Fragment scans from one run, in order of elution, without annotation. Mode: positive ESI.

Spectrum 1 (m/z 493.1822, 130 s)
dominant: 198.092. intermediate: 183.068; 199.094.

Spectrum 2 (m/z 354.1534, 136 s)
dominant: 201.103; 335.161. intermediate: 151.039; 219.112; 336.161. minor: 159.091; 163.007; 173.107; 181.016; 202.105; 220.114; 241.152; 244.978.

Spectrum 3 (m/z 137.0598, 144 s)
dominant: 90.092; 94.041; 137.062.

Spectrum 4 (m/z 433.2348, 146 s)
dominant: 182.097. intermediate: 167.073; 183.101; 226.123. minor: 211.096; 227.126; 271.182.

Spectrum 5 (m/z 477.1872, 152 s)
dominant: 182.097. intermediate: 167.073; 183.101.

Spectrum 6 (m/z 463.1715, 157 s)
dominant: 182.097. intermediate: 167.073; 183.100.

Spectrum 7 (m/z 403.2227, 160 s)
dominant: 182.096. intermediate: 167.073; 183.100; 226.123. minor: 271.181.

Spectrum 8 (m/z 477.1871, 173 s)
dominant: 182.097. intermediate: 167.073; 183.100.

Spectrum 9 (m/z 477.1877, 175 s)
dominant: 182.097. intermediate: 167.073; 183.100.

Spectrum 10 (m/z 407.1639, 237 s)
dominant: 151.039; 229.086. intermediate: 105.033; 215.070; 230.092. minor: 137.024; 152.044.

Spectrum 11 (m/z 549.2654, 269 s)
dominant: 373.235; 549.269. intermediate: 199.021; 371.217; 374.240; 375.250; 547.349. minor: 207.174; 214.967; 217.030; 239.187; 255.211; 281.222; 316.159; 317.248; 371.182; 377.234; 391.247; 454.302; 489.251.

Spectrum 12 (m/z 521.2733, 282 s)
dominant: 345.241. intermediate: 342.262; 346.243. minor: 327.229; 343.191; 347.254; 521.274.

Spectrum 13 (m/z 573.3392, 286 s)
dominant: 257.227. intermediate: 141.018; 258.232; 283.242; 301.252. minor: 284.246.

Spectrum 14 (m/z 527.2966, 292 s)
dominant: 255.210; 273.223. intermediate: 141.019; 147.115; 199.021; 217.032; 256.212; 257.228; 274.225; 283.244; 489.243. minor: 135.115; 145.102; 159.032; 159.118; 161.131; 177.040; 199.148; 213.165; 215.181; 301.252; 313.214.

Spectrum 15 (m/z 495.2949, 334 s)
dominant: 283.245; 301.254. intermediate: 147.119; 149.134; 161.133; 173.130; 257.228; 284.248; 302.253; 437.195. minor: 83.085; 95.084; 109.100; 133.101; 163.146; 175.147; 179.143; 187.148; 213.165; 227.180; 258.233; 438.200.

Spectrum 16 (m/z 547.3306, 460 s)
dominant: 375.172. intermediate: 319.110; 376.176; 431.235; 487.297; 509.280. minor: 263.048; 320.114; 432.239; 488.302.

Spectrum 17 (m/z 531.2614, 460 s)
dominant: 531.261. intermediate: 375.172. minor: 263.049; 319.111; 320.111; 376.177; 431.228; 432.236.

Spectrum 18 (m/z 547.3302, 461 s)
dominant: 375.173. intermediate: 319.111; 376.175; 431.234; 509.279. minor: 263.047; 320.115; 432.238; 487.296.

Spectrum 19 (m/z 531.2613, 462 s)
dominant: 531.260. intermediate: 375.174. minor: 263.048; 319.111; 320.115; 376.175; 431.234; 432.239; 487.302.

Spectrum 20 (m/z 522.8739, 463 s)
dominant: 389.254. intermediate: 117.092; 175.133; 331.210; 390.254; 447.298; 448.300; 505.335.

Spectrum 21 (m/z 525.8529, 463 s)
dominant: 525.854. intermediate: 319.111; 375.173; 389.254; 431.231. minor: 117.090; 263.051; 313.197; 331.215; 376.182; 447.293; 505.329.

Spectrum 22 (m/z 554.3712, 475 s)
dominant: 554.369. minor: 81.031; 117.089; 313.204; 389.245; 447.292; 448.289; 505.342; 551.631.

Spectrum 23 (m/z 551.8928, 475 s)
dominant: 117.091; 175.132; 331.210; 505.344; 509.280. intermediate: 313.200; 389.254; 447.293; 510.283.

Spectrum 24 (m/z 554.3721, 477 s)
dominant: 554.371. minor: 117.091; 313.196; 331.206; 387.235; 389.252; 447.298; 448.300; 505.337; 551.628; 551.866.

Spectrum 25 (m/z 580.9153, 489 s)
dominant: 117.092; 175.132; 389.253; 447.292. intermediate: 331.209; 487.329; 503.322; 505.348; 563.380.

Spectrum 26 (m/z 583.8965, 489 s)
dominant: 583.896. minor: 80.948; 371.245; 389.246; 447.299; 505.335; 563.371.

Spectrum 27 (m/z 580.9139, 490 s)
dominant: 117.092; 175.132; 233.176; 331.208; 389.250; 447.294; 505.336. intermediate: 99.079; 176.138; 186.123; 313.199; 390.255; 448.291; 503.322; 506.338; 563.383.

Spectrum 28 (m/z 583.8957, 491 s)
dominant: 583.892. minor: 117.091; 128.952; 175.134; 255.151; 313.202; 331.210; 332.213; 389.250; 429.281; 447.291; 448.291; 505.339; 563.375.

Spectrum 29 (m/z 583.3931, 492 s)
dominant: 583.392. minor: 117.090; 157.103; 175.134; 233.174; 313.197; 331.207; 389.252; 390.256; 429.284; 447.293; 448.292; 505.334; 563.375; 564.367.

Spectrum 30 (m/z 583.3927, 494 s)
dominant: 583.393. minor: 157.101; 175.132; 313.194; 331.211; 389.249; 447.291; 448.296; 505.335; 563.377; 564.374.

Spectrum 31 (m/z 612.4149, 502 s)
dominant: 612.413. minor: 313.198; 389.254; 447.300; 505.337; 563.387.

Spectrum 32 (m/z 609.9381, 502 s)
dominant: 117.091; 175.133; 371.243; 389.254; 447.293; 505.332. intermediate: 233.178; 429.287.

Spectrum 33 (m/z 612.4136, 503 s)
dominant: 612.414. minor: 81.031; 87.042; 117.092; 175.134; 226.951; 331.214; 371.232; 389.253; 390.253; 447.293; 448.293; 505.335; 545.357; 561.351; 563.375; 609.347.

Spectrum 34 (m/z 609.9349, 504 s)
dominant: 389.251; 447.294; 505.343. intermediate: 117.090; 175.132; 186.123; 233.175; 273.176; 283.263; 291.214; 313.207; 331.208; 429.281; 563.373.

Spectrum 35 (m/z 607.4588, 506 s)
dominant: 117.091; 389.251; 447.290; 505.336. intermediate: 157.126; 175.134; 233.173; 313.201; 331.210; 371.233; 390.256; 448.298; 561.372; 563.378.

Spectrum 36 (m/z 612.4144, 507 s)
dominant: 612.414. minor: 81.031; 99.083; 117.092; 175.134; 186.124; 215.164; 233.173; 283.262; 313.197; 331.209; 371.242; 387.233; 389.250; 390.254; 445.281; 447.293; 448.298; 505.343; 506.338; 563.371; 610.342.

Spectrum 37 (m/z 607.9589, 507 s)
dominant: 117.092; 389.251; 447.297; 563.384. intermediate: 99.081; 108.021; 115.077; 157.121; 175.133; 233.173; 313.195; 331.208; 503.322; 505.341.

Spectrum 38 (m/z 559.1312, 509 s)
dominant: 559.129. minor: 357.071.

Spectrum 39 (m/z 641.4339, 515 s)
dominant: 641.433. minor: 117.094; 157.103; 255.157; 283.262; 311.299; 389.251; 447.293; 448.301; 505.335; 506.343; 563.376; 638.611.

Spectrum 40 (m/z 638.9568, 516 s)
dominant: 117.091; 175.135; 283.262; 311.296; 447.301; 505.335. intermediate: 186.121; 312.292; 331.214; 389.254; 448.296; 563.371; 621.424.

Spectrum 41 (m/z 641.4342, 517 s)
dominant: 641.436. minor: 99.081; 117.089; 157.103; 175.130; 283.263; 313.204; 331.209; 371.239; 389.250; 447.292; 448.295; 487.321; 503.324; 505.338; 506.339; 563.368; 564.388; 621.414; 622.418; 638.618.

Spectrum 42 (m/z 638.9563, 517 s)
dominant: 117.092; 175.135; 389.252; 447.293; 505.336. intermediate: 157.104; 186.125; 197.112; 215.146; 233.176; 283.260; 284.271; 291.221; 311.295; 313.196; 331.212; 371.245; 445.264; 448.302; 563.376; 564.379; 621.425.

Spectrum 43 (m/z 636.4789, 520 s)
dominant: 117.090; 175.134; 389.253; 447.288; 505.334; 563.382. intermediate: 108.086; 157.103; 157.121; 186.123; 233.175; 283.264; 311.290; 313.198; 331.209; 371.242; 390.263; 506.345; 545.367; 561.363; 621.418.

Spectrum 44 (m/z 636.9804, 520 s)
dominant: 389.249; 447.291. intermediate: 117.092; 157.103; 175.135; 176.136; 233.176; 255.159; 283.260; 311.293; 331.215; 429.282; 448.294; 505.338; 506.331; 561.359; 563.374; 621.421; 622.444.

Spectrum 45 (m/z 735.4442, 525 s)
dominant: 735.441. minor: 324.151; 733.422.

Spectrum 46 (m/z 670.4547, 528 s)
dominant: 670.457. minor: 117.090; 311.290; 385.240; 389.254; 447.298; 448.300; 505.334; 563.370; 621.417.

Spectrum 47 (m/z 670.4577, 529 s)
dominant: 670.457. minor: 117.092; 157.106; 175.134; 311.294; 312.295; 313.198; 331.212; 389.256; 390.251; 445.285; 447.295; 505.335; 506.338; 563.383; 621.420.

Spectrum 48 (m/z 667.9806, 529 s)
dominant: 117.092; 175.133; 311.292; 447.293; 505.339; 563.369; 621.417. intermediate: 99.073; 108.085; 157.102; 233.175; 234.182; 255.156; 313.200; 331.212; 389.250; 390.258; 448.306; 487.330; 506.353; 564.381.

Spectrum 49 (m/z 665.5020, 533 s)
dominant: 117.091; 505.337. intermediate: 80.949; 175.133; 186.126; 215.148; 233.177; 311.301; 331.212; 371.237; 389.255; 447.296; 448.295; 503.327; 563.381; 564.381; 621.416.

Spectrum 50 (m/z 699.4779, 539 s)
dominant: 699.477. intermediate: 644.007. minor: 447.296.

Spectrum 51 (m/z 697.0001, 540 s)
dominant: 117.092; 175.132; 389.256; 563.375; 621.434. intermediate: 157.101; 157.124; 176.139; 233.178; 311.298; 313.201; 331.214; 390.253; 447.287; 448.290; 505.343; 564.373; 622.415; 679.460.

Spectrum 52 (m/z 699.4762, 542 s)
dominant: 699.476. minor: 117.092; 157.103; 175.133; 186.122; 233.179; 311.297; 313.203; 331.208; 387.230; 389.252; 390.255; 447.292; 448.307; 503.319; 505.330; 563.376; 564.379; 621.415; 644.012; 679.450; 697.656.

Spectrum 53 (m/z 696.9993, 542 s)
dominant: 389.256; 447.293; 505.337; 563.380. intermediate: 115.075; 117.091; 157.102; 175.137; 186.123; 215.148; 233.173; 313.199; 331.209; 390.254; 429.286; 448.300; 506.331; 545.363; 564.385; 621.414; 622.430; 679.463.

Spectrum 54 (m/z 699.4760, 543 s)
dominant: 699.476. minor: 115.079; 117.092; 157.102; 175.134; 186.126; 215.148; 233.172; 255.157; 313.199; 331.211; 389.250; 390.254; 447.295; 448.299; 505.336; 563.376; 564.387; 621.416; 644.003; 679.464; 680.460.

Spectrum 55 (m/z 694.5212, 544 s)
dominant: 117.091; 175.133; 389.252; 447.293; 505.339; 563.380. intermediate: 186.124; 233.177; 311.305; 313.201; 331.211; 371.236; 390.256; 429.281; 506.344; 621.418; 622.417; 633.150; 634.156; 637.147; 679.471; 692.502.

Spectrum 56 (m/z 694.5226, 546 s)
dominant: 157.102; 389.253; 447.291; 505.339; 563.372; 621.424. intermediate: 117.091; 175.135; 186.123; 233.175; 255.156; 313.201; 331.208; 390.251; 506.338; 677.454; 679.466; 680.463.

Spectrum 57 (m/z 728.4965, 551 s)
dominant: 728.498. minor: 175.133; 184.887; 331.208; 389.256; 447.294; 505.331; 563.370; 564.386; 622.420; 679.462.

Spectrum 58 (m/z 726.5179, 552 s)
dominant: 117.090; 505.327; 563.378. intermediate: 81.032; 175.130; 233.174; 389.248; 390.255; 447.301; 621.422.

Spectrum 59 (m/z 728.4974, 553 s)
dominant: 728.496. minor: 99.080; 117.094; 157.103; 233.173; 284.811; 313.200; 331.206; 389.248; 447.290; 448.295; 487.321; 505.333; 563.373; 564.379; 621.425; 679.464; 680.467.

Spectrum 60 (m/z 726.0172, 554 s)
dominant: 117.091; 175.132; 389.251; 390.257; 447.294; 505.332; 563.377; 621.419; 679.461. intermediate: 157.100; 157.124; 215.144; 233.174; 313.200; 448.301; 506.345; 561.379; 564.373.

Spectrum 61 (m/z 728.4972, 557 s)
dominant: 728.498. minor: 99.079; 117.091; 157.102; 175.134; 186.124; 233.171; 255.159; 331.212; 337.106; 371.237; 389.248; 390.250; 447.294; 448.297; 505.337; 506.344; 563.375; 564.378; 621.412; 679.454; 680.466.

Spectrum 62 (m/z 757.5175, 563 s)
dominant: 757.518. minor: 175.134; 186.124; 447.292; 505.327; 563.368; 621.426.

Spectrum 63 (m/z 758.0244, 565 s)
dominant: 758.021. minor: 117.093; 175.132; 331.212; 389.253; 447.296; 505.333; 506.336; 563.379; 621.419; 622.420; 679.482; 680.462.

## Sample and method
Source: Homo sapiens
Instrument: maXis
This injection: material: urine; treatment: before probiotic supplement; method: C18 RP-UHPLC, positive, Bruker maXis Impact; clinical group: pregnant
Data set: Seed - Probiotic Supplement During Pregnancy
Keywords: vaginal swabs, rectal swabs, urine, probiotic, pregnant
